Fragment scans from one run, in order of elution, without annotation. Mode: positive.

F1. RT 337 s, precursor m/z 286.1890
strong (>30%): 170.102 171.109
medium (5-30%): 128.066 156.086 157.093 172.116 184.118
weak (<5%): 129.073 155.085 158.097 196.116 198.133 240.183 286.186

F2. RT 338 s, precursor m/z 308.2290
strong (>30%): 209.881
medium (5-30%): 210.870 210.881 210.892 227.892 228.896 250.907
weak (<5%): 86.067 123.005 141.065 245.900

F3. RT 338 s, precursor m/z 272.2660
strong (>30%): 230.255
medium (5-30%): 71.088 86.064 87.046 212.244 231.257
weak (<5%): 127.065 150.919 254.259 255.256

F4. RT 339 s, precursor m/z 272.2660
strong (>30%): 230.253
medium (5-30%): 132.912 184.027 212.249 213.245 231.258 232.108 254.256
weak (<5%): 86.062 87.048 155.036 158.060 205.931 256.115

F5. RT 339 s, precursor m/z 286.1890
strong (>30%): 156.086 170.102 171.109
medium (5-30%): 157.092 169.094 172.116 184.118 197.127 240.183
weak (<5%): 128.057 129.075 154.074 172.103 286.189

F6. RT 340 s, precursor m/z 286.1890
strong (>30%): 156.085 170.101 171.109
medium (5-30%): 128.068 129.070 157.094 158.096 168.093 172.119 173.121 184.117 197.125
weak (<5%): 152.068 167.085

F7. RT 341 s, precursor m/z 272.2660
strong (>30%): 230.255
medium (5-30%): 87.045 91.058 113.043 150.923 184.031 202.088 212.245 254.252
weak (<5%): 86.057 124.085 157.070 157.097 201.021

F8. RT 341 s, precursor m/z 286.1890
strong (>30%): 156.087 170.103 171.108
medium (5-30%): 88.076 157.091 172.118 184.119 198.936 240.177
weak (<5%): 70.068 129.075 155.087 196.114 197.120

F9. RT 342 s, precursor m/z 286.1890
strong (>30%): 170.103 171.111
medium (5-30%): 88.080 153.073 155.978 156.085 157.094 158.099 170.182 172.117 184.120 198.942 211.139
weak (<5%): 182.931

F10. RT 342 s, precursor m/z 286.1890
strong (>30%): 156.088 170.102 171.110 184.118
medium (5-30%): 91.059 106.091 129.072 157.095 167.087 172.116 185.121 198.938 214.088 241.100

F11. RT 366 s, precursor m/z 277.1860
strong (>30%): 132.910 133.917 149.911 150.910 150.922 167.920 179.113
medium (5-30%): 151.928 198.941 201.051 218.921 219.145 235.177 236.192

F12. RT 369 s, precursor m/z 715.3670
strong (>30%): 395.210 483.263 715.366
medium (5-30%): 139.079 167.072 184.080 237.076 255.101 273.094 285.932 403.197 484.269 557.247 628.324

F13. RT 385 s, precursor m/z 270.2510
strong (>30%): 88.077
medium (5-30%): 67.060 70.070 79.056 91.055 105.073 139.953 145.091 168.932 192.024 209.056
weak (<5%): 81.070 85.106 120.961

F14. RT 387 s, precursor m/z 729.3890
strong (>30%): 497.284 729.380
medium (5-30%): 255.096 273.094 325.139 409.236 479.278 498.294 510.191 520.314 557.238 559.769 615.362 654.718

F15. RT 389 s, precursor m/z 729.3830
strong (>30%): 497.284 729.380
medium (5-30%): 255.090 273.102 325.138 326.121 409.224 498.286 518.315 519.317 569.291 615.338 615.378 616.344

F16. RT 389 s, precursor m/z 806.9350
strong (>30%): 136.079 224.149
medium (5-30%): 84.049 179.134 204.142 225.163 252.143 421.188 628.827 629.303 668.348 675.819 695.267 727.365

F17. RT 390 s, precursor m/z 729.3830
strong (>30%): 497.282 615.372 729.382
medium (5-30%): 167.035 255.093 273.101 409.230 413.164 498.292 518.316 558.224 569.306 584.961 616.363

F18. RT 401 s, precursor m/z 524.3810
strong (>30%): 104.111 184.078
medium (5-30%): 86.099 125.005 341.320 418.393
weak (<5%): 105.117 128.106 138.007 166.065 185.080 214.091 327.777 365.119

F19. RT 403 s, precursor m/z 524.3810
strong (>30%): 104.111 184.081
medium (5-30%): 82.081 86.100 125.004 248.907 408.113
weak (<5%): 109.107 166.067 185.085 198.194 267.253 342.322 407.776

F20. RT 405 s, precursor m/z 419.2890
strong (>30%): 419.289
medium (5-30%): 98.034 119.055 121.032 129.077 134.108 142.062 155.078 171.077 173.118 185.080 202.949 294.130 318.869

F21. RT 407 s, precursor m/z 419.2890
strong (>30%): 419.286
medium (5-30%): 91.058 171.077 175.117 239.090 255.159 293.152 345.843 364.163 374.305
weak (<5%): 96.043 111.107 214.180 362.825

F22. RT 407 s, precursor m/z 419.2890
strong (>30%): 419.285
medium (5-30%): 115.008 133.037 142.066 155.092 157.101 168.090 171.070 182.165 183.105 213.173 232.175 273.231 293.134

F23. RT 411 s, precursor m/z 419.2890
strong (>30%): 91.059 419.289
medium (5-30%): 65.045 171.068 172.067 184.952 210.895 293.141 338.878 376.326
weak (<5%): 141.060 208.135 260.996 344.831

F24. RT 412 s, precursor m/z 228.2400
strong (>30%): 228.238
medium (5-30%): 100.084 116.111 148.090
weak (<5%): 53.040 105.074 107.061 130.907 139.987 144.914 149.086 193.052

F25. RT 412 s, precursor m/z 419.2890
strong (>30%): 91.058 419.283
medium (5-30%): 142.064 152.984 184.952 293.149
weak (<5%): 100.033 147.119 155.069 165.978 171.065 186.954 347.190 374.304

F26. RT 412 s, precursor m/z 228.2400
strong (>30%): 72.048 228.241
medium (5-30%): 83.090 87.074 95.092 97.975 100.079 102.096 116.110 130.129 144.146 156.093 168.073 177.072

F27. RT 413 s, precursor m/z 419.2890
strong (>30%): 91.058 419.285
medium (5-30%): 184.954 293.147
weak (<5%): 92.061 121.019 135.023 165.077 186.952 202.962 256.020 338.757 380.063

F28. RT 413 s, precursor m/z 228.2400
strong (>30%): 116.111 204.061
medium (5-30%): 100.083 101.089 104.051 127.067 128.066 131.061 143.128 151.060 167.080 169.099 174.138 212.077

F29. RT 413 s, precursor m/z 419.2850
strong (>30%): 91.058 419.289
medium (5-30%): 92.061 184.953 256.026
weak (<5%): 202.965 293.151 333.174 380.070

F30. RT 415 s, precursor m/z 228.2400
strong (>30%): 116.111 228.241
medium (5-30%): 100.076 102.096 107.089 111.068 128.054 130.122 143.034 144.145 148.077 151.990
weak (<5%): 100.960 131.094

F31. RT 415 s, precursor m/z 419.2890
strong (>30%): 91.057 419.288
medium (5-30%): 171.077 184.955 293.146
weak (<5%): 92.065 121.018 152.979 193.093 206.099 256.025 294.143 333.179 380.069

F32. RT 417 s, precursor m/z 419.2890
strong (>30%): 419.288
medium (5-30%): 91.058 293.147
weak (<5%): 91.125 121.022 142.065 155.074 171.070 184.957 200.931 277.016 292.133 294.146 333.176

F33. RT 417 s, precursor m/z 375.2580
strong (>30%): 77.042 112.048 112.089 143.087 154.903 165.069 183.113 187.067 191.087 198.126 210.100 236.235 249.130 289.143

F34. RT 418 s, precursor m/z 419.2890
strong (>30%): 419.288
medium (5-30%): 91.058 142.066 293.148
weak (<5%): 83.018 111.069 112.053 127.042 136.068 155.084 171.071 283.039 322.256 333.175

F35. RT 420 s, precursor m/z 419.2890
strong (>30%): 419.289
medium (5-30%): 91.058 142.063 293.150
weak (<5%): 83.010 112.049 117.078 200.110 242.186 292.137 293.134 333.169 347.191 377.323

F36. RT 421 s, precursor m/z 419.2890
strong (>30%): 419.288
medium (5-30%): 155.076 167.087 293.132 333.174 343.846 374.314
weak (<5%): 85.073 97.087 123.031 184.954 245.177 332.744 334.168

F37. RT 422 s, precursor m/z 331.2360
strong (>30%): 278.888
medium (5-30%): 77.041 91.061 118.091 128.070 131.098 146.072 147.114 158.959 163.036 185.124 200.909 202.084 229.890

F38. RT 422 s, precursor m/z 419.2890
strong (>30%): 419.287
medium (5-30%): 79.052 91.059 142.065 155.072 182.014 293.139 376.337
weak (<5%): 146.058 164.087 171.076 184.131 266.131 292.139

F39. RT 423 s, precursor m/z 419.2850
strong (>30%): 419.286
medium (5-30%): 293.145
weak (<5%): 142.062 171.065 199.102 218.995 278.193 294.138 294.151 347.154 363.872 376.345 380.051 416.722

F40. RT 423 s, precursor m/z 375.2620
strong (>30%): 375.258
medium (5-30%): 93.080 111.048 149.028 157.094 249.121
weak (<5%): 78.046 106.068 140.085 191.025 208.059 284.111 285.965

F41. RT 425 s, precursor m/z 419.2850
strong (>30%): 419.287
medium (5-30%): 91.057 127.016 273.178 304.863
weak (<5%): 105.040 128.054 129.057 155.069 185.993 192.089 203.001 333.171 342.807

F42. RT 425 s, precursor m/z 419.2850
strong (>30%): 419.285
medium (5-30%): 91.060 138.092 151.151 169.024 170.113 171.070 184.087 191.116 224.169 237.290 250.187 293.159 316.182

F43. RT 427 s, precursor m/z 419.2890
strong (>30%): 293.139 419.289
medium (5-30%): 83.011 110.077 116.951 142.053 184.950 193.109 274.174 281.267 337.217 374.303 376.337
weak (<5%): 88.081

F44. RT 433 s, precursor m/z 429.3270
strong (>30%): 429.328
medium (5-30%): 123.123 138.991 183.124 347.825 354.208
weak (<5%): 81.073 140.032 149.130 154.986 185.098 261.136 365.824 366.839

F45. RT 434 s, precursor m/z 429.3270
strong (>30%): 429.332
medium (5-30%): 138.995 147.028 288.146 330.309 330.825 348.837
weak (<5%): 122.003 139.090 151.064 154.121 241.966 283.846 339.979

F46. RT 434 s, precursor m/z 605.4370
strong (>30%): 605.439
weak (<5%): 110.100 142.953 160.140 204.113 209.099 211.146 217.135 221.134 276.170 372.254 455.218 543.174 550.485

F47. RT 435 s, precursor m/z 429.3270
strong (>30%): 429.333
medium (5-30%): 140.117 154.980 161.098 169.075 184.117 192.137 347.826 348.831
weak (<5%): 139.114 183.140 196.172 237.171 306.145

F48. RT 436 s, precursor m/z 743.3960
strong (>30%): 497.285 743.398
medium (5-30%): 85.071 150.095 186.131 237.086 269.102 287.125 325.142 409.241 467.326 498.282 571.245
weak (<5%): 680.332

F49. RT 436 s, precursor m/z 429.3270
strong (>30%): 429.329
medium (5-30%): 108.080 121.076 169.094 239.987 245.135 273.191 274.230 313.157 330.809 347.827
weak (<5%): 261.158 294.003 349.288

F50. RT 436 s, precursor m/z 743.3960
strong (>30%): 497.289 743.398
medium (5-30%): 81.074 269.107 287.120 325.134 407.214 409.189 498.283
weak (<5%): 211.104 231.198 267.136 347.140 405.322

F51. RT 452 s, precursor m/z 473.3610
strong (>30%): 473.357
medium (5-30%): 340.080
weak (<5%): 121.071 127.040 146.101 186.108 245.097 270.148 307.118 327.226 351.145 414.203 416.842 470.155

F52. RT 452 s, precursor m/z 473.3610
strong (>30%): 473.359
medium (5-30%): 95.089 95.122 147.127 229.100 277.004 409.981
weak (<5%): 77.039 91.065 111.085 133.107 135.093 238.930 271.139

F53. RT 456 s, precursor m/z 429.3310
strong (>30%): 429.328
medium (5-30%): 91.057 97.109 119.093 282.182 300.067 330.824 347.828 367.841
weak (<5%): 103.058 133.104 179.043 293.116 326.344

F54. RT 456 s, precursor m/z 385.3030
strong (>30%): 385.301
medium (5-30%): 81.073 196.101 223.156 234.152 270.131 282.268 287.852 294.146 327.874
weak (<5%): 99.014 109.030 310.221 317.142

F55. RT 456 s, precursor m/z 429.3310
strong (>30%): 429.329
medium (5-30%): 347.819
weak (<5%): 95.083 119.089 130.077 147.124 181.105 264.153 274.167 298.327 305.079 348.129 357.106 411.422

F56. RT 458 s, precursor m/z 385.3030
strong (>30%): 385.298
medium (5-30%): 139.044 145.105 175.077 223.138 230.065 244.116 287.857
weak (<5%): 109.064 109.104 205.877 298.851 305.862 308.120

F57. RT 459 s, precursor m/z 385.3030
strong (>30%): 385.306
medium (5-30%): 67.055 83.044 83.088 86.098 93.071 136.118 229.885 269.852 287.862 329.240
weak (<5%): 86.068 139.050 196.148

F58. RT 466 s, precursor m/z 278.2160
strong (>30%): 132.909 133.916 134.920 149.912 151.923 201.059
medium (5-30%): 55.941 106.069 112.040 121.113 151.029 151.912 163.081 274.963

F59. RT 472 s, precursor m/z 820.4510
strong (>30%): 84.048 136.082 224.152 252.144 628.815 820.450
medium (5-30%): 102.058 613.319 629.312 684.813 731.367 811.446 811.943 814.163

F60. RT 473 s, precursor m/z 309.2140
strong (>30%): 209.880 227.892
medium (5-30%): 97.103 209.894 210.885 225.908 228.894 250.906
weak (<5%): 133.105 150.061 211.880 215.855 229.887 250.926
